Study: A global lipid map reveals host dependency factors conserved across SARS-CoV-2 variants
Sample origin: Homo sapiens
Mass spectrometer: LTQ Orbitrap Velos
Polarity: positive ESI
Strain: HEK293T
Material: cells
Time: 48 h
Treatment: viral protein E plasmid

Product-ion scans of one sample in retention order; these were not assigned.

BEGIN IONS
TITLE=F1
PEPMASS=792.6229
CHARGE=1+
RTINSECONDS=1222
651.5815 100
734.6216 84
607.6351 25
733.7980 21
184.0711 13
606.6066 8
612.6677 7
732.9673 5
749.7618 4
262.2887 3
END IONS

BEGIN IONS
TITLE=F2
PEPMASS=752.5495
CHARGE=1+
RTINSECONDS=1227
365.3226 100
364.3144 71
388.3315 67
734.6166 59
391.3359 56
366.2945 54
389.3393 45
390.3401 43
387.3269 35
392.2928 31
END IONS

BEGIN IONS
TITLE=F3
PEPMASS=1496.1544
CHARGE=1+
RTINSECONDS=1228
761.6694 100
735.6661 96
734.6310 68
760.6731 62
762.7257 51
736.7410 45
775.7159 16
1437.0637 12
749.6866 11
776.6763 9
END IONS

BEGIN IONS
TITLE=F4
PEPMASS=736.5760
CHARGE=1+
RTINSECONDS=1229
184.0735 100
185.0771 26
186.0779 11
184.0529 2
124.9999 1
END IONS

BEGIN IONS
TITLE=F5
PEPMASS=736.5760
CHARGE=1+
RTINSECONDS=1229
184.0598 100
185.0768 25
186.0785 11
480.4483 1
497.5461 1
END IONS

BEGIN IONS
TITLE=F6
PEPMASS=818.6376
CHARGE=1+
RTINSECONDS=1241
760.7027 100
677.5558 41
760.0587 28
184.0757 11
758.4736 9
633.5873 5
635.8074 4
678.1743 3
632.7089 1
END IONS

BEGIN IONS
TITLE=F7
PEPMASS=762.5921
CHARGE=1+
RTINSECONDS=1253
184.0735 100
185.0771 25
186.0780 9
125.0001 2
167.9798 1
506.2613 1
END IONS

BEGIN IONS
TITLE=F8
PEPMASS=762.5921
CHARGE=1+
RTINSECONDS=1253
184.0245 100
185.0624 23
718.6266 8
186.0193 8
719.6239 7
378.2649 7
506.3416 3
385.3574 3
744.5887 3
480.3536 2
END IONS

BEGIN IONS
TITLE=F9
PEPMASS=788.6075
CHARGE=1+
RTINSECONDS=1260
184.0487 100
185.0125 23
186.0235 6
745.6221 5
744.5699 4
506.3723 3
728.5714 2
729.6935 2
END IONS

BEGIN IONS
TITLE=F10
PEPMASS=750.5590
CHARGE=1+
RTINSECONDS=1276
184.0737 100
185.0772 22
186.0784 7
146.9820 5
603.5333 2
626.5179 2
164.0083 2
359.2583 2
551.3287 2
387.2873 2
END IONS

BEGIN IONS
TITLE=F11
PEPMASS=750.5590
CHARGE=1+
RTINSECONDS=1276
184.0639 100
706.5591 33
663.3986 32
626.6896 27
707.5636 24
185.1075 20
392.3699 14
625.7151 13
359.3537 12
364.3639 10
END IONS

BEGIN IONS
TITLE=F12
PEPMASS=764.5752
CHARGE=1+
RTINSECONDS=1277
378.3138 100
387.2949 58
404.2798 34
746.5611 20
361.2949 11
184.1156 4
623.6013 4
663.3992 4
721.5122 3
720.7693 2
END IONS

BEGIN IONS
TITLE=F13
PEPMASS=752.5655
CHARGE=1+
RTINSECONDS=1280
390.2787 100
611.5806 45
363.2916 32
364.2613 24
734.6790 17
389.2923 17
693.5211 5
709.6060 4
184.0729 3
665.3949 2
END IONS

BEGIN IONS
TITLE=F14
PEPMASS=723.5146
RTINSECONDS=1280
625.5160 100
603.5334 94
146.9816 40
599.4991 38
184.0734 30
577.5206 24
120.9663 23
723.5040 18
186.0786 15
608.4014 14
END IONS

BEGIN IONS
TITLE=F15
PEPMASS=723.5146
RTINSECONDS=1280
625.5861 100
599.5248 68
664.6049 56
706.5615 28
603.6678 11
680.6174 10
608.4938 7
184.0876 5
663.6140 5
679.5135 5
END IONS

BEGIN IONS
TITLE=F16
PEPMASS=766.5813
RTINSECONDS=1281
164.0086 100
625.5175 94
603.5355 63
723.4944 42
120.9663 34
707.5005 11
441.2379 8
146.9821 6
388.2939 5
145.9977 4
END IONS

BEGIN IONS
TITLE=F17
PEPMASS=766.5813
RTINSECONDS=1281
723.5052 100
625.5667 40
707.5355 20
379.4237 5
643.6555 5
378.3593 4
163.9833 3
603.6844 3
380.3259 3
748.6311 3
END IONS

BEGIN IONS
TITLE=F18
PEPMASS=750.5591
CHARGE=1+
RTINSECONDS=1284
184.0736 100
185.0771 26
186.0784 10
640.3465 1
663.6643 1
605.1095 1
539.3354 1
473.9304 1
207.2065 1
657.2486 1
END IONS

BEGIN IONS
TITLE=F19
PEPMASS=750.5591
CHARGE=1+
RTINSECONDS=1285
184.0161 100
184.9924 28
663.3608 25
626.4592 16
707.5359 14
186.0782 9
625.5522 8
390.3132 8
706.5528 7
588.3265 5
END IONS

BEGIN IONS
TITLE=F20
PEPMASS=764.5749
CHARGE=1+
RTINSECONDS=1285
102.1279 100
387.2897 33
184.0737 17
280.2993 7
378.2775 6
185.0760 6
93.0696 4
186.0769 3
91.0539 3
95.0852 3
END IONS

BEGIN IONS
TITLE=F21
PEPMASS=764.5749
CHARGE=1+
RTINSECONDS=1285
378.3384 100
387.3360 86
746.6878 34
663.6573 16
404.3936 14
406.3813 13
184.1439 11
623.6471 6
739.7820 6
607.4372 5
END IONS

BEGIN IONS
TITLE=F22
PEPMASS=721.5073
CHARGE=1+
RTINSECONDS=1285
184.0736 100
186.0779 54
185.0772 52
133.0859 15
187.0807 13
666.5509 10
291.2284 9
460.1255 7
443.9864 6
525.0769 6
END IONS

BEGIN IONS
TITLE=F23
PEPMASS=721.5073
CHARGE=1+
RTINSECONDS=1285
663.5700 100
705.6075 59
186.0570 56
184.1204 52
185.1266 42
679.4688 36
662.5974 24
187.0130 17
704.6924 16
607.3428 15
END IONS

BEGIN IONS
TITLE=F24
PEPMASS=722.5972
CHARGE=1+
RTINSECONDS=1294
184.0736 100
185.0772 26
186.0780 10
184.0429 1
104.1071 1
184.0977 1
125.0001 1
END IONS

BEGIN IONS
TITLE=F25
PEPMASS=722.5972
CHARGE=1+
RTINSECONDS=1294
184.0720 100
185.0824 30
186.0733 12
705.6473 2
679.5320 2
483.4781 1
END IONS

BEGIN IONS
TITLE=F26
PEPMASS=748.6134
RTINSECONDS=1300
184.0797 100
705.5416 71
185.0864 24
186.0769 9
607.5690 8
386.2950 5
625.5685 4
483.3593 3
509.4580 1
465.3644 1
END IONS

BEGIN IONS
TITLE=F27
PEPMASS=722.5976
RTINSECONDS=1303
184.0737 100
185.0772 28
186.0782 12
722.5998 5
184.0942 3
133.0856 1
104.1068 1
END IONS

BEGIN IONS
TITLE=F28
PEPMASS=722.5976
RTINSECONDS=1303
184.0387 100
185.0209 26
705.4816 13
186.0081 13
663.5822 2
539.6696 2
484.3593 1
END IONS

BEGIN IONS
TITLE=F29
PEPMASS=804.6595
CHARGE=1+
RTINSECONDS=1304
745.4213 100
663.6541 92
761.4741 79
619.5419 32
746.6046 28
419.4034 18
387.3352 13
605.6479 13
420.4056 13
768.7090 12
END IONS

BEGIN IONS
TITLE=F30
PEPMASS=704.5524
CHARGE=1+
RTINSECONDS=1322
563.5849 100
365.3050 17
364.3348 13
366.2985 10
686.6215 7
340.3297 6
393.3893 5
339.3438 4
392.3584 4
341.4052 4
END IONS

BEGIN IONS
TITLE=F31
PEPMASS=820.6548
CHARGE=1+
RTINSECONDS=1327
762.6460 100
761.6114 35
635.7099 14
760.6589 12
679.5773 10
184.0477 8
763.3028 4
776.5720 4
777.4986 4
637.7214 3
END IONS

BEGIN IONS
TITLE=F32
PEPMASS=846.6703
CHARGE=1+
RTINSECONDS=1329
788.5778 100
184.0354 58
661.7377 23
786.6406 13
578.5014 12
785.6561 8
800.6973 6
705.7562 5
506.4854 4
789.3813 4
END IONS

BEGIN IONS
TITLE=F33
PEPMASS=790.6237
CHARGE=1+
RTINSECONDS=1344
184.0736 100
185.0772 20
186.0779 6
167.9799 3
125.0000 2
506.2631 2
747.4967 1
185.9904 1
441.2383 1
END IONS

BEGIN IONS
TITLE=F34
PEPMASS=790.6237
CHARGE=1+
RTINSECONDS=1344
184.0693 100
185.0859 23
506.3790 8
747.6245 8
746.5696 6
186.0766 6
534.3611 4
441.4197 4
480.3685 2
508.3710 2
END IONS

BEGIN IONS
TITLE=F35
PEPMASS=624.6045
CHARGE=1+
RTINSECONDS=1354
566.5536 100
548.7262 46
606.4888 20
283.2700 18
568.5197 11
579.7301 9
532.6811 8
269.2884 7
369.3040 5
607.5526 5
END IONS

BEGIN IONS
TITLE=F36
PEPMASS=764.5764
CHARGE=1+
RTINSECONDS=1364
262.2536 100
164.0088 31
721.5150 29
184.0738 19
120.9664 17
250.2533 10
623.5392 10
280.2639 9
601.5569 8
264.2695 7
END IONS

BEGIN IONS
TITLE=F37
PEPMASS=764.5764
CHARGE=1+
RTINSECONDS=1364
721.5900 100
584.6099 52
262.2711 35
602.6448 20
623.6195 8
586.6458 8
183.9999 7
386.3071 5
720.6791 5
746.7617 4
END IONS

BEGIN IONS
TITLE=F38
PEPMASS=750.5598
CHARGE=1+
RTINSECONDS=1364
184.0737 100
185.0772 26
707.5012 17
164.0087 16
120.9662 10
186.0784 8
609.5261 6
146.9825 5
95.0860 4
587.5379 3
END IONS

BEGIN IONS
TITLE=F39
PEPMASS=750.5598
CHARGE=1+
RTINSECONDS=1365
707.4640 100
184.0344 50
609.6450 22
626.6360 22
663.5511 11
625.6331 11
185.0429 11
364.3239 9
692.4781 8
732.6217 6
END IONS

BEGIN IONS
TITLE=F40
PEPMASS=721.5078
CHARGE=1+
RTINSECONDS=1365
184.0737 100
185.0766 11
120.9659 9
95.0855 4
109.1010 4
129.0304 4
512.2994 4
324.0322 3
220.2370 3
486.8558 3
END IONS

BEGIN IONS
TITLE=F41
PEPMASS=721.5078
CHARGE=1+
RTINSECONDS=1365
623.6193 100
580.7129 90
184.0054 75
601.5710 64
481.3363 20
578.6081 18
703.7651 14
579.8163 13
597.6737 12
663.5237 7
END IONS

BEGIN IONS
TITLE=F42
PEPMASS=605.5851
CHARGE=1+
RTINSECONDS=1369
570.6310 100
588.5533 86
299.2732 79
346.3771 77
341.3349 10
569.8661 8
265.2917 5
587.1263 3
300.2404 2
267.3304 1
END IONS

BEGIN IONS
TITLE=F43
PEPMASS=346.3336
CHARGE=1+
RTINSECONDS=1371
135.1059 100
121.0886 88
149.1252 50
97.1130 49
95.0892 48
81.0875 38
83.1020 27
111.1522 27
123.1324 24
107.0791 23
END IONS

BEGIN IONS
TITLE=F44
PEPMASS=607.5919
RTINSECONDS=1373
495.2668 100
551.3297 62
439.2079 9
380.4477 4
214.7848 3
561.1235 3
455.1322 3
95.0853 3
439.3289 3
181.0880 3
END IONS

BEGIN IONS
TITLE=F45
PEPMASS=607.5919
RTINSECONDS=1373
551.3002 100
572.5625 71
590.6689 63
347.3228 28
299.2724 22
348.3663 21
300.2843 20
301.2894 19
495.2737 13
346.4226 9
END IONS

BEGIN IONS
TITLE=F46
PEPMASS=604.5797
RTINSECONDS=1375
264.2689 100
282.2793 22
252.2689 12
586.5853 5
340.3579 4
247.2413 3
121.1020 3
265.2535 3
574.5917 3
326.2804 3
END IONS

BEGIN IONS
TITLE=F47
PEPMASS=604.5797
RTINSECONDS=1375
586.6354 100
264.2775 89
587.6136 59
569.6512 54
299.2570 50
345.4015 43
265.3193 8
574.6665 6
282.2796 6
347.3614 6
END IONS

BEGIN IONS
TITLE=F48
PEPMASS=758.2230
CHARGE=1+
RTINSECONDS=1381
299.0622 100
359.0288 76
149.0452 45
415.0372 45
281.0517 38
355.0704 36
239.0955 32
225.0431 31
221.0848 27
167.0557 24
END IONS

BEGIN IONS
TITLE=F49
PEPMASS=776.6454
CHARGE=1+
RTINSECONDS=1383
183.9934 100
733.5316 25
185.0003 19
186.0148 5
732.5886 5
635.6380 4
653.6279 2
414.3475 2
167.9635 2
483.3637 1
END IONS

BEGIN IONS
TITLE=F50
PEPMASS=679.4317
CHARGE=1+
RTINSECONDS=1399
623.2119 100
567.1835 61
662.5209 22
661.8835 9
511.2711 8
624.0923 5
536.2701 2
538.5278 1
660.7557 1
618.6386 1
END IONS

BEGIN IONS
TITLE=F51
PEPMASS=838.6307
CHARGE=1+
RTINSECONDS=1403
146.9821 100
654.6082 72
655.5580 55
633.5825 40
778.6007 34
779.5562 23
653.6049 20
838.6309 10
652.6015 6
777.5969 4
END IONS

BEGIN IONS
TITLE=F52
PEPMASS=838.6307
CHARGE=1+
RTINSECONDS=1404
778.9938 100
779.9396 95
655.7067 13
777.9536 13
654.7759 2
633.7570 1
777.0963 1
END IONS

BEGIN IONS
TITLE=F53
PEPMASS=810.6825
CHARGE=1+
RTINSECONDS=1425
146.9821 100
627.5995 87
751.5774 69
647.5980 40
184.0739 38
164.0089 38
626.5877 31
669.5833 30
605.5804 24
418.3398 22
END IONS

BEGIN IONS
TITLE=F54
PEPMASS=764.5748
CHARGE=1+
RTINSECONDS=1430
640.6484 100
639.6539 79
746.5801 72
618.7305 61
745.6365 58
623.6072 43
617.6189 36
666.8409 17
644.7050 14
184.0083 14
END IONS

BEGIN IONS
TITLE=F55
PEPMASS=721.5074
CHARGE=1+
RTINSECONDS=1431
184.0295 100
580.6709 79
703.6876 62
702.6827 29
597.7661 27
663.5831 26
464.5026 23
437.2595 22
661.7126 17
685.7300 16
END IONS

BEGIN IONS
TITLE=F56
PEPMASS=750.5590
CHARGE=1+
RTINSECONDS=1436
626.6573 100
707.4758 31
692.6014 24
732.6059 23
663.5297 22
652.6369 16
184.0663 14
387.4310 10
390.2839 10
625.5345 9
END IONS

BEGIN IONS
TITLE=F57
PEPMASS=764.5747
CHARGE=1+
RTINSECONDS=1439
640.6008 100
146.9819 31
600.6091 4
618.6141 3
102.1278 3
184.0731 2
746.5399 2
745.5414 1
END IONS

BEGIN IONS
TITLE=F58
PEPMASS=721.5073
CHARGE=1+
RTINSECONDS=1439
411.3708 100
410.3255 88
184.1307 34
623.5518 30
437.3078 19
703.7081 18
661.4647 13
702.5976 13
597.5766 11
663.5654 9
END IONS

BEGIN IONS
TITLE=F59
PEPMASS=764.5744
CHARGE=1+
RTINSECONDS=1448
640.6364 100
666.6802 38
746.6257 30
721.6765 28
745.6856 26
665.6752 26
643.5704 19
644.7173 13
617.6112 11
497.4709 10
END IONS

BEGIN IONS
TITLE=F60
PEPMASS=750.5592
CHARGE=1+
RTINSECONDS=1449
626.6662 100
707.5558 80
663.4199 76
732.6472 65
692.6726 52
689.4622 37
609.6931 33
690.5118 32
184.1037 25
364.2709 23
END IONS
